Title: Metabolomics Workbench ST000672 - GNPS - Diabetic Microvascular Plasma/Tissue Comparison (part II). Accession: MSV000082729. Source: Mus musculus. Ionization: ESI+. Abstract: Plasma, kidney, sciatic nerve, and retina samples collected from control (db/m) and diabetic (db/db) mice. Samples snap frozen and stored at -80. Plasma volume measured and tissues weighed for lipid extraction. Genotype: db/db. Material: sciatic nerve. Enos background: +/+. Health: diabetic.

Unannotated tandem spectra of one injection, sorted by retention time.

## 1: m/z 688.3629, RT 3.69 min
688.367  1000, 671.493  115, 671.397  23, 671.343  600, 653.462  50, 573.471  38, 551.284  456, 549.268  117, 511.248  68, 503.305  300, 483.195  31, 465.181  15, 431.226  242, 415.232  25, 413.215  53, 391.282  28, 285.169  92, 245.101  17, 233.103  16, 177.112  57, 133.083  48, 105.070  57, 89.060  22

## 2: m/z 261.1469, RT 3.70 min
202.102  102, 201.096  51, 201.061  309, 201.007  152, 200.065  126, 160.040  279, 160.031  45, 160.005  135, 159.034  349, 158.998  203, 141.041  212, 141.006  265, 140.961  64, 140.011  63, 140.000  74, 113.098  76, 99.979  256, 98.976  1000, 88.111  101, 59.066  55, 56.969  27

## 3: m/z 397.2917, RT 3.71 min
397.292  1000, 380.316  24, 379.313  73, 339.177  104, 337.252  11, 337.234  11, 296.203  21, 293.000  32, 285.168  317, 276.924  10, 256.958  20, 254.154  50, 251.140  30, 209.079  9, 173.063  25, 173.045  85, 173.033  32, 155.033  146, 88.111  23, 59.062  29

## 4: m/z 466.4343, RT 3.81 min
464.902  180, 449.384  353, 449.283  386, 449.209  88, 449.138  44, 448.351  452, 448.316  154, 425.368  365, 425.336  526, 425.133  386, 407.256  998, 406.305  84, 406.190  147, 392.278  165, 379.230  446, 379.194  162, 312.313  74, 296.162  314, 294.348  71, 294.317  1000, 281.162  140, 239.148  97, 211.203  91, 185.075  57, 155.010  551, 127.001  47, 125.008  58, 125.000  210, 118.125  68, 88.112  181, 83.090  133, 76.079  218, 75.103  180, 74.099  533, 71.098  70, 59.063  556

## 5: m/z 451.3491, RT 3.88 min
451.350  1000, 415.259  17, 395.181  17, 392.290  84, 368.184  12, 356.933  20, 352.363  12, 294.975  7, 294.918  11, 287.007  11, 242.994  7, 150.020  10, 149.030  6, 149.020  21, 102.129  22, 88.111  29, 84.084  14, 60.084  62, 60.064  62, 59.063  188

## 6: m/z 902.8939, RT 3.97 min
902.891  34, 886.367  902, 885.364  1000, 808.321  41, 807.317  68, 768.291  50, 767.287  96, 689.240  40, 649.207  34

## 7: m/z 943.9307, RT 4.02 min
943.928  84, 905.846  49, 905.338  420, 904.862  21, 904.841  30, 904.343  68, 903.410  36, 903.382  73, 902.388  106, 887.400  27, 887.369  66, 886.368  708, 885.361  1000, 808.321  30, 807.320  21, 768.273  43, 767.284  57, 59.063  109

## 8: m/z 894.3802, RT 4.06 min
894.386  159, 887.352  39, 886.367  984, 885.368  1000, 808.302  21, 807.316  50, 768.302  31, 768.277  47, 767.288  60, 690.233  29, 689.239  25

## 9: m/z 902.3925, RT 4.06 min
902.388  143, 888.012  37, 887.760  69, 887.535  90, 887.315  87, 887.083  85, 886.612  59, 885.361  1000, 882.535  36, 807.315  145, 767.284  174, 729.270  34, 689.238  81, 649.207  71, 571.162  26

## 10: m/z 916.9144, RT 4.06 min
916.920  39, 916.903  75, 909.357  21, 903.380  82, 902.396  96, 887.368  21, 886.365  567, 885.363  1000, 808.342  27, 807.309  208, 768.270  48, 767.288  203, 729.269  77, 689.247  128, 649.210  122, 571.179  33

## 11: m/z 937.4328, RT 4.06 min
937.432  62, 928.819  25, 902.391  203, 886.346  40, 885.363  1000, 807.316  60, 767.282  23, 88.113  21

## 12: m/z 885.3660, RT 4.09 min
885.362  1000, 882.537  12, 807.318  109, 767.286  137, 729.271  20, 689.240  61, 649.209  49, 611.194  8, 571.162  15, 377.055  6, 119.086  10

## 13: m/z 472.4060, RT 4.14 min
472.412  1000, 457.287  42, 455.384  13, 455.344  11, 455.305  42, 454.411  125, 454.246  29, 437.405  15, 427.301  60, 414.270  451, 413.267  239, 412.393  33, 412.298  19, 412.277  17, 385.216  17, 353.254  14, 352.260  136, 352.219  14, 351.254  39, 315.180  102, 302.145  20, 301.145  18, 285.299  19, 284.294  16, 277.214  15, 233.177  13, 165.087  12, 133.086  18, 132.141  16, 123.118  13, 121.065  11, 102.129  73, 101.113  14, 100.114  21, 88.115  31, 59.064  282

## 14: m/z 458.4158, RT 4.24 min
458.409  632, 441.385  45, 441.324  114, 423.368  73, 416.300  62, 402.241  33, 398.296  1000, 397.289  150, 375.222  32, 311.298  23, 286.172  103, 285.167  75, 241.003  23, 174.043  65, 173.040  99, 155.031  90, 132.137  50, 88.113  292

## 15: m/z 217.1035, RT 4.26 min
217.105  1000, 200.155  10, 200.136  31, 199.153  10, 199.108  51, 199.062  20, 175.990  10, 175.129  19, 175.109  10, 175.065  62, 173.081  53, 159.030  9, 158.987  36, 158.019  25, 157.016  124, 156.975  14, 155.068  50, 139.032  25, 134.039  13, 133.969  29, 127.052  14, 118.086  16, 115.963  22, 111.046  20, 98.975  262, 88.117  30, 77.043  6, 59.061  11, 55.059  27, 54.986  14

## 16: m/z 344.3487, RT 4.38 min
344.348  1000, 327.202  58, 327.078  749, 327.008  211, 251.038  22, 251.000  121, 215.026  37, 174.994  111, 153.073  46, 152.059  28, 98.985  105, 88.112  30

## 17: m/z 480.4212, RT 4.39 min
439.286  24, 420.346  55, 420.320  59, 372.986  45, 339.290  148, 90.126  71, 89.117  461, 88.113  1000, 88.080  29, 59.063  32

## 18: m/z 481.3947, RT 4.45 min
481.397  1000, 464.412  22, 464.374  66, 464.301  88, 464.113  44, 446.378  32, 440.294  21, 440.274  11, 421.346  188, 421.328  201, 413.263  111, 392.270  10, 377.295  171, 376.280  30, 374.103  10, 361.329  29, 361.309  51, 360.323  87, 340.287  19, 338.323  28, 298.075  53, 271.107  34, 257.005  37, 144.129  12, 144.081  12, 132.136  86, 102.126  72, 90.123  23, 90.115  15, 89.118  250, 88.112  461, 59.072  14, 59.063  12

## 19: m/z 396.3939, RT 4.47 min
396.393  855, 338.339  152, 303.307  52, 59.064  1000

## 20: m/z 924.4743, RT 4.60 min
924.474  1000, 907.558  23, 907.524  55, 837.439  302, 647.503  376, 596.233  9, 596.212  13, 509.201  28

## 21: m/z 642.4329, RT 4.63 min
642.431  1000, 625.404  671, 505.350  764, 487.359  73, 487.339  332, 487.320  73, 385.293  633, 239.249  66, 239.231  85, 221.232  29, 129.060  22, 105.070  30, 83.089  18, 55.055  20

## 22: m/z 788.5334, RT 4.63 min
771.523  248, 770.620  65, 753.495  112, 608.566  31, 603.530  806, 603.491  30, 599.494  46, 590.554  57, 401.205  82, 398.291  53, 397.292  56, 339.284  72, 337.273  1000, 335.257  57, 313.233  39, 184.073  562

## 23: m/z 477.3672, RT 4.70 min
477.374  1000, 460.466  27, 460.252  40, 459.394  60, 442.308  72, 436.422  13, 436.381  152, 417.348  36, 394.230  52, 394.207  41, 365.192  18, 123.114  10, 102.129  53, 100.112  13, 89.118  9, 88.110  15, 87.100  12, 87.059  29, 59.063  440

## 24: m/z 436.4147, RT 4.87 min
419.393  156, 419.317  475, 401.371  30, 391.399  29, 391.284  733, 293.172  21, 279.160  119, 275.166  69, 261.147  34, 167.032  108, 149.022  1000, 127.147  42, 113.130  31, 85.111  22, 85.104  34, 71.087  65, 57.075  30

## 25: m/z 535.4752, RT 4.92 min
535.479  1000, 475.300  15, 475.271  26, 440.137  21, 436.411  15, 434.396  23, 414.944  37, 394.402  496, 363.171  11, 143.155  13, 102.128  17, 100.116  11

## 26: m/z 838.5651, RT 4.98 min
838.555  827, 821.529  251, 821.507  127, 821.480  21, 820.577  63, 803.526  37, 803.500  47, 779.592  20, 779.552  34, 695.527  21, 695.498  50, 695.477  21, 653.562  131, 653.545  40, 653.529  37, 649.508  56, 561.489  23, 385.272  697, 363.304  54, 339.287  1000, 184.075  40

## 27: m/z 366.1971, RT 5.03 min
366.202  215, 349.291  63, 314.923  33, 284.294  463, 282.185  52, 279.179  41, 279.094  1000, 223.105  69, 201.047  120, 139.015  22, 100.109  28, 88.113  293

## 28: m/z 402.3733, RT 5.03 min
402.374  434, 385.392  69, 385.343  1000, 385.149  52, 384.333  26, 367.333  568, 367.290  144, 367.246  68, 342.095  49, 339.290  49, 257.006  128, 199.155  94, 173.139  52, 163.146  34, 160.114  22, 159.116  67, 147.119  32, 143.065  21, 133.098  82, 133.083  20, 127.112  40, 123.121  44, 102.127  27, 89.117  67, 88.114  141, 69.070  29, 59.063  34, 57.071  47

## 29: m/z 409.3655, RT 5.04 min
409.366  937, 392.377  73, 392.285  780, 391.348  155, 391.276  29, 335.306  47, 280.169  32, 280.157  76, 279.161  64, 262.144  29, 168.035  73, 167.035  116, 150.026  471, 149.023  1000, 121.028  27, 114.137  28, 71.085  22

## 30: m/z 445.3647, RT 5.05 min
428.362  365, 428.320  1000, 428.299  487, 428.277  122, 427.351  790, 385.361  231, 367.328  338, 316.172  314, 315.178  418, 307.306  155, 307.296  309, 289.290  600, 289.273  200, 287.196  100, 193.191  164, 193.084  245, 189.131  81, 185.123  240, 185.115  80, 165.083  680, 151.073  145, 139.093  208, 139.076  575, 123.116  294, 121.101  65, 111.115  124, 109.100  184, 102.130  119, 95.088  344, 69.074  586, 59.064  362

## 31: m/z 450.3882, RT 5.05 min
433.416  149, 433.394  36, 433.333  138, 433.305  22, 433.209  36, 427.374  124, 409.365  1000, 391.347  109, 391.281  51, 390.377  26, 351.347  85, 247.208  27, 149.024  121, 88.117  39, 60.084  90, 60.070  28, 59.063  482

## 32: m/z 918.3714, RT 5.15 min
918.370  116, 901.337  1000, 858.522  39, 858.487  49, 783.256  62

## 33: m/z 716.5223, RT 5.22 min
716.517  349, 699.487  118, 657.386  30, 631.453  295, 630.446  28, 601.535  22, 601.513  74, 573.485  1000, 572.389  21, 572.364  70, 536.504  25, 184.070  31

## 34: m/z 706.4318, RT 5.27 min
706.427  1000, 688.529  12, 647.493  26, 646.408  85, 630.452  25, 630.438  16, 591.513  8, 590.380  55, 587.338  26, 543.309  27, 531.324  17, 523.496  9, 509.506  11, 186.078  12, 185.076  26, 184.072  293, 162.945  7, 125.001  12, 104.107  21

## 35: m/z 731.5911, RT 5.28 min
731.594  1000, 723.532  13, 714.548  20, 701.461  11, 696.554  16, 673.525  6, 655.572  6, 655.528  49, 654.523  11, 646.430  14, 646.410  6, 633.447  6, 630.450  33, 590.520  8, 548.447  21, 534.477  13, 517.480  10, 517.461  7, 493.474  7, 396.324  7, 393.305  10, 393.284  7, 392.290  35, 341.388  8, 341.272  10, 341.192  10, 341.153  9, 340.293  29, 339.291  23, 265.259  7, 264.273  8, 186.074  9, 185.073  8, 184.072  207, 149.025  18, 59.062  7

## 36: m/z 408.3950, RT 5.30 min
408.392  202, 391.363  32, 391.283  464, 279.158  81, 261.148  21, 167.033  127, 149.023  1000, 113.134  25, 71.087  33

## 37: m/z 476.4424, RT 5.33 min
476.444  1000, 459.412  605, 459.281  175, 458.396  27, 441.417  139, 441.396  76, 423.395  13, 393.218  37, 131.092  29, 121.099  28, 95.084  18, 86.098  81, 81.081  23

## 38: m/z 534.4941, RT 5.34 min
534.500  1000, 474.288  14, 461.400  67, 439.121  26, 427.107  52, 397.049  162, 395.366  62, 144.116  23, 143.120  119, 124.120  21, 100.114  19, 88.113  442, 59.064  114

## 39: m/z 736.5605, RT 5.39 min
678.503  1000, 621.514  23, 595.468  683, 311.255  31, 184.072  190

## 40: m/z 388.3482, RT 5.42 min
388.352  1000, 371.332  34, 371.314  131, 371.282  28, 371.250  42, 371.224  83, 371.208  59, 371.102  21, 344.316  151, 344.302  50, 328.099  49, 305.146  25, 284.295  761, 267.266  252, 259.188  74, 241.187  22, 147.063  55, 133.086  17, 129.068  25, 129.054  95, 123.117  24, 111.043  35, 102.137  18, 101.062  33, 95.086  24, 88.113  51, 85.105  23, 83.085  16, 83.050  16, 71.087  26, 57.072  32
